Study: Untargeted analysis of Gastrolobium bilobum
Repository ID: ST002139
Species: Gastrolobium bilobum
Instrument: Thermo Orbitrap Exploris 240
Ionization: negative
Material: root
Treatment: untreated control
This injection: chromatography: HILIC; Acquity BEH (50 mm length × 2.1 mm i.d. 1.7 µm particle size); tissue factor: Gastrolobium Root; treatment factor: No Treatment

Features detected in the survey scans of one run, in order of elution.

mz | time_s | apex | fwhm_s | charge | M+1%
173.0091 | 140 | 6.6e4 | 4 | - | -
360.8811 | 140 | 6.4e4 | 2 | - | -
289.0329 | 140 | 5.4e4 | 2 | - | -
398.0259 | 140 | 4.6e4 | 1 | - | -
188.9414 | 140 | 2.0e5 | 3 | 1 | 19
249.9422 | 140 | 1.3e5 | 2 | - | -
294.8713 | 140 | 1.1e5 | 4 | - | -
267.9528 | 140 | 9.7e4 | 3 | - | -
186.9341 | 140 | 8.2e4 | 2 | - | -
174.9469 | 140 | 5.4e4 | 2 | - | -
240.0806 | 140 | 4.3e4 | 3 | - | -
195.0510 | 140 | 3.7e5 | 3 | - | -
147.0299 | 140 | 2.2e5 | 3 | - | -
230.9127 | 140 | 1.5e5 | 2 | - | -
185.9474 | 140 | 1.3e5 | 2 | - | -
246.9877 | 140 | 7.9e4 | 4 | - | -
228.0643 | 140 | 6.7e4 | 4 | - | -
189.9403 | 140 | 6.0e4 | 2 | - | -
362.8754 | 140 | 5.1e5 | 3 | 1 | 30
203.0198 | 140 | 2.9e5 | 2 | - | -
138.8602 | 140 | 1.1e5 | 4 | - | -
300.0490 | 140 | 1.0e5 | 1 | - | -
299.9192 | 140 | 9.6e4 | 3 | - | -
157.9314 | 140 | 8.4e4 | 3 | - | -
175.9418 | 140 | 7.8e4 | 3 | - | -
141.9365 | 140 | 4.6e4 | 1 | - | -
179.0561 | 140 | 1.3e5 | 2 | - | -
68.9959 | 140 | 1.3e5 | 1 | - | -
347.0256 | 140 | 6.1e4 | 1 | - | -
111.0087 | 140 | 5.3e4 | 3 | - | -
103.0037 | 140 | 4.8e4 | 2 | - | -
203.9368 | 140 | 8.3e4 | 3 | - | -
220.9624 | 140 | 8.1e4 | 6 | - | -
316.8533 | 140 | 7.5e4 | 3 | - | -
368.8245 | 140 | 5.0e4 | 3 | - | -
223.0612 | 141 | 2.5e5 | 3 | - | -
248.9218 | 141 | 1.0e5 | 2 | - | -
173.1044 | 141 | 9.2e4 | 1 | - | -
242.8999 | 141 | 7.0e4 | 2 | - | -
118.9926 | 141 | 2.0e5 | 11 | - | -
